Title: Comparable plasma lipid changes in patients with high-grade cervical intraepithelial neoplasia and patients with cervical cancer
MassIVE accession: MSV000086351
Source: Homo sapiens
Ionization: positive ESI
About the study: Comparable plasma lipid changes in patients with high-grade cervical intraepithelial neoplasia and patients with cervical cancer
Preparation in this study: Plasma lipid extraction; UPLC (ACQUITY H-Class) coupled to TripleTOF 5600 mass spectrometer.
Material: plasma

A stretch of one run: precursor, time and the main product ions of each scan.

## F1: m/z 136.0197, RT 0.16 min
Product m/z  rel. int.
=========================
60.051       5
74.069       5
91.054       5
93.061       5
108.084      5
119.086      17
136.017      50
136.020      100

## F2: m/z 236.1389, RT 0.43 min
Product m/z  rel. int.
=========================
104.068      20
149.068      20
152.082      20
153.061      20
158.005      20
159.072      20
194.123      20
194.913      20
219.123      20
219.137      20
236.139      100

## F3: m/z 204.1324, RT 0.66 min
Product m/z  rel. int.
=========================
60.085       49
85.027       100
85.035       100
85.038       76
85.044       49
145.051      49

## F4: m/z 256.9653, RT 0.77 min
Product m/z  rel. int.
=========================
58.892       7
196.912      14
256.966      100

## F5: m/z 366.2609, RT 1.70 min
Product m/z  rel. int.
=========================
85.088       8
88.112       100
88.116       50
279.096      8
349.298      8
366.264      78

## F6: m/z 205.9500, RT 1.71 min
Product m/z  rel. int.
=========================
146.909      10
146.914      30
146.923      20
149.016      10
149.021      40
149.027      25
149.030      20
150.018      15
150.022      55
150.025      100
205.949      20

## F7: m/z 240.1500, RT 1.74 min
Product m/z  rel. int.
=========================
127.086      100
127.091      61
180.140      39
180.971      39
180.977      100
198.088      39

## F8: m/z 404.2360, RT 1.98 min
Product m/z  rel. int.
=========================
105.076      11
157.013      22
185.073      22
186.087      11
218.051      11
260.146      11
270.145      17
274.098      17
329.158      11
330.158      22
330.164      33
330.174      28
362.211      17
362.222      33
387.183      17
404.231      100
404.240      50

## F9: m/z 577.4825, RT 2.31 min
Product m/z  rel. int.
=========================
178.121      5
179.182      5
197.014      5
211.139      5
427.888      5
447.389      5
471.856      5
478.289      5
489.943      5
497.409      5
503.449      5
515.872      5
517.237      5
517.301      5
577.474      67
577.481      100

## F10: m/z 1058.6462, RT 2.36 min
Product m/z  rel. int.
=========================
1058.467     9
1058.536     10
1058.605     19
1058.619     38
1058.632     100
1058.642     43
1058.651     62
1058.669     43
1058.678     14
1058.688     19
1058.945     5
1059.092     9
1059.115     14
1059.129     28
1059.143     28

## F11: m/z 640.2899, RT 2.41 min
Product m/z  rel. int.
=========================
262.074      5
542.317      19
558.289      5
574.005      5
578.077      5
578.220      5
580.240      5
580.400      5
640.287      100

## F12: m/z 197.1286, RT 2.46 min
Product m/z  rel. int.
=========================
113.035      50
137.107      24
152.928      38
155.077      24
155.081      62
197.133      100

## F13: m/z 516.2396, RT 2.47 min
Product m/z  rel. int.
=========================
59.064       5
211.171      5
260.774      5
413.106      5
414.204      5
433.235      5
448.956      5
450.886      5
455.132      5
455.165      17
455.177      22
516.244      100

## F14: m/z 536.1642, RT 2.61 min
Product m/z  rel. int.
=========================
281.047      11
503.099      9
503.111      8
519.127      6
519.136      15
519.159      6
536.158      100
536.168      69

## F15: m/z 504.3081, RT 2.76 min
Product m/z  rel. int.
=========================
84.079       4
127.072      4
363.285      8
486.315      8
504.301      100
504.313      79

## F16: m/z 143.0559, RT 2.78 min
Product m/z  rel. int.
=========================
59.067       33
60.052       33
83.000       51
84.079       84
101.006      51
101.105      100
101.108      84
143.053      84

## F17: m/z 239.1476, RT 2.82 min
Product m/z  rel. int.
=========================
89.056       8
133.083      11
133.090      8
169.106      5
170.082      5
180.971      5
197.093      5
205.978      3
211.150      3
221.111      3
221.135      3
239.144      100
239.151      65

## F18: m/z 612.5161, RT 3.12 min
Product m/z  rel. int.
=========================
279.233      22
315.256      36
577.459      45
577.476      50
577.490      81
577.497      49
577.504      36
595.474      63
595.484      100
595.494      78
595.501      81
595.515      27
612.519      63

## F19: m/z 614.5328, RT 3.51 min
Product m/z  rel. int.
=========================
281.243      43
299.256      22
317.256      43
317.271      100
317.279      64
317.286      29
597.502      43
614.531      64

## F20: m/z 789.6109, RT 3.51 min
Product m/z  rel. int.
=========================
59.061       5
683.922      5
684.769      5
685.889      5
695.958      5
696.912      5
697.024      5
714.379      5
723.304      5
725.749      5
789.602      65
789.614      100

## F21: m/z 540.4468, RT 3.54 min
Product m/z  rel. int.
=========================
237.182      10
327.202      10
341.310      10
505.420      10
505.439      20
523.397      10
523.423      29
523.435      25
540.442      100
540.452      99

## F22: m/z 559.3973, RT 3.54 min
Product m/z  rel. int.
=========================
59.063       15
59.077       4
216.069      4
277.078      4
559.390      100
559.396      66

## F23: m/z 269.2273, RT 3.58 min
Product m/z  rel. int.
=========================
81.073       6
93.071       6
145.103      6
159.116      6
173.136      6
185.127      6
187.147      10
213.157      6
215.901      3
223.203      6
227.133      3
233.128      3
233.223      3
240.207      3
251.180      3
252.182      3
269.223      100
269.230      60

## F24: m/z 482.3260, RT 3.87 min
Product m/z  rel. int.
=========================
341.300      93
341.306      57
341.316      36
438.775      14
465.361      22
465.376      36
482.319      100
482.328      93

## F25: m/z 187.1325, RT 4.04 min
Product m/z  rel. int.
=========================
88.020       28
104.988      28
104.994      43
145.095      43
145.102      57
169.968      28
187.134      100

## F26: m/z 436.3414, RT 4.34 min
Product m/z  rel. int.
=========================
149.017      17
149.027      17
279.157      11
377.121      11
391.270      22
391.284      28
391.289      22
391.300      17
419.363      17
419.372      28
436.336      100
436.342      72

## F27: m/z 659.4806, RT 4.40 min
Product m/z  rel. int.
=========================
650.971      6
651.479      4
659.473      100
659.481      99
659.488      94

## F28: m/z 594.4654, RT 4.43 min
Product m/z  rel. int.
=========================
559.455      39
577.473      100
577.480      80
585.917      61

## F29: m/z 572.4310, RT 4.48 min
Product m/z  rel. int.
=========================
88.110       5
563.911      20
572.425      100

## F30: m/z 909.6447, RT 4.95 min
Product m/z  rel. int.
=========================
609.351      5
612.498      5
663.831      5
696.468      5
726.633      5
780.836      5
787.586      5
803.863      5
805.880      5
816.616      5
821.748      5
847.709      5
847.791      5
847.919      5
848.594      5
848.865      5
909.638      100
909.651      56

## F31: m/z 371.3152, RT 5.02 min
Product m/z  rel. int.
=========================
129.056      50
129.059      35
147.062      40
147.069      25
241.174      15
241.178      25
241.185      30
259.188      30
259.195      30
259.199      15
355.064      10
355.072      15
371.319      100

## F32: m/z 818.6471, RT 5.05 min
Product m/z  rel. int.
=========================
133.093      3
386.333      3
722.767      3
726.955      3
801.600      6
818.639      71
818.647      100
818.659      54

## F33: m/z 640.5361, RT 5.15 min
Product m/z  rel. int.
=========================
86.103       4
596.876      9
623.497      9
640.529      73
640.543      100

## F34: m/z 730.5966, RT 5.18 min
Product m/z  rel. int.
=========================
294.731      5
728.309      11
730.599      100

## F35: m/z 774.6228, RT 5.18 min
Product m/z  rel. int.
=========================
297.311      4
372.245      4
774.618      83
774.626      100

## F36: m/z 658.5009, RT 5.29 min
Product m/z  rel. int.
=========================
278.341      5
641.468      10
658.498      84
658.509      100

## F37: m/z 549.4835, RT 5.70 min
Product m/z  rel. int.
=========================
540.912      19
549.480      56
549.490      100

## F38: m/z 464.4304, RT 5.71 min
Product m/z  rel. int.
=========================
74.096       21
447.104      16
447.119      37
447.382      21
447.394      47
447.403      90
447.409      74
447.418      47
464.426      47
464.432      100

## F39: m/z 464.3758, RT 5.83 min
Product m/z  rel. int.
=========================
447.107      37
447.119      37
447.391      63
447.397      100
447.408      75
447.417      63
447.426      56
464.371      63

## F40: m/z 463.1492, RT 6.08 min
Product m/z  rel. int.
=========================
59.064       5
342.021      9
430.085      14
446.109      14
446.121      100
446.133      29
463.148      38
463.154      33

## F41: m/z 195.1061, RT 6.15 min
Product m/z  rel. int.
=========================
82.068       20
89.054       39
89.063       80
133.090      80
153.076      39
177.109      39
195.104      100

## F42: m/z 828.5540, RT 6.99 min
Product m/z  rel. int.
=========================
184.073      16
828.547      84
828.559      100

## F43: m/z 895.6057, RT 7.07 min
Product m/z  rel. int.
=========================
184.067      8
801.837      4
818.264      4
895.605      100
895.617      66

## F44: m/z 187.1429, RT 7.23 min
Product m/z  rel. int.
=========================
55.054       14
83.081       28
88.025       57
104.993      28
145.101      43
169.066      14
169.123      14
169.958      14
169.965      43
170.120      14
187.143      100

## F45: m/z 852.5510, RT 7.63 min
Product m/z  rel. int.
=========================
575.481      6
575.495      10
821.541      6
830.556      6
835.531      10
852.545      65
852.554      100

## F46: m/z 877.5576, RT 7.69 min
Product m/z  rel. int.
=========================
599.501      20
600.487      29
600.498      40
600.505      49
600.511      44
860.511      25
860.531      40
877.554      94
877.567      100

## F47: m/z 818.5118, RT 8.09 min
Product m/z  rel. int.
=========================
759.561      11
818.507      100

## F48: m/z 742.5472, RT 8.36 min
Product m/z  rel. int.
=========================
570.510      17
570.527      24
570.541      66
570.547      66
570.557      100
570.564      42
570.584      10
742.544      58

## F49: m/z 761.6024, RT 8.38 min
Product m/z  rel. int.
=========================
570.547      23
571.556      28
572.530      23
572.540      38
572.547      51
572.553      70
572.560      42
572.567      66
572.574      33
744.559      33
744.566      33
744.578      66
761.599      100
761.607      66

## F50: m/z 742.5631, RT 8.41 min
Product m/z  rel. int.
=========================
346.333      17
570.530      100
570.536      67
570.543      90
570.557      45
570.567      28
570.574      44
742.559      67
742.570      50

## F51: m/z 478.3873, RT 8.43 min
Product m/z  rel. int.
=========================
59.061       4
88.108       27
88.112       41
88.116       45
88.120       14
478.387      100

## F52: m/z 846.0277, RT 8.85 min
Product m/z  rel. int.
=========================
553.618      24
703.586      49
846.016      49
846.028      100
846.036      100

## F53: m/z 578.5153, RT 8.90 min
Product m/z  rel. int.
=========================
155.111      4
219.122      4
355.102      4
473.206      4
545.210      4
547.184      4
561.311      4
561.951      4
576.716      4
576.805      4
576.917      4
578.513      100
578.523      86

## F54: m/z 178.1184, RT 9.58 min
Product m/z  rel. int.
=========================
58.065       6
65.041       6
88.019       6
91.059       11
91.075       6
100.971      6
102.026      6
119.044      11
119.054      18
122.033      6
133.063      6
135.975      6
149.027      6
160.140      6
178.117      100

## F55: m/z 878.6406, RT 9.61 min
Product m/z  rel. int.
=========================
820.551      20
820.563      36
820.571      52
820.579      56
820.595      46
820.620      22
878.630      100
878.643      90
878.651      97

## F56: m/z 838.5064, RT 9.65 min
Product m/z  rel. int.
=========================
780.560      15
838.498      50
838.507      65
838.519      100

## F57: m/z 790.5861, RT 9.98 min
Product m/z  rel. int.
=========================
732.529      7
774.564      7
775.567      11
775.595      15
790.580      100
790.588      68

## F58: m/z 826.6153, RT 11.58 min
Product m/z  rel. int.
=========================
768.536      13
768.552      26
826.603      96
826.616      100
826.624      82

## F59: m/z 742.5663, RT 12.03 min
Product m/z  rel. int.
=========================
651.015      3
659.833      3
668.711      3
680.900      3
683.143      3
683.487      3
699.044      3
740.267      6
742.556      100
742.563      66
742.571      63

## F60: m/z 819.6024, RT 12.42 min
Product m/z  rel. int.
=========================
819.361      5
819.551      14
819.567      37
819.583      100
819.591      83
819.599      89
819.607      84
819.616      66
819.624      63
819.632      57
819.644      31
819.664      8
819.676      5
819.769      3
819.842      3
819.895      3
820.008      3
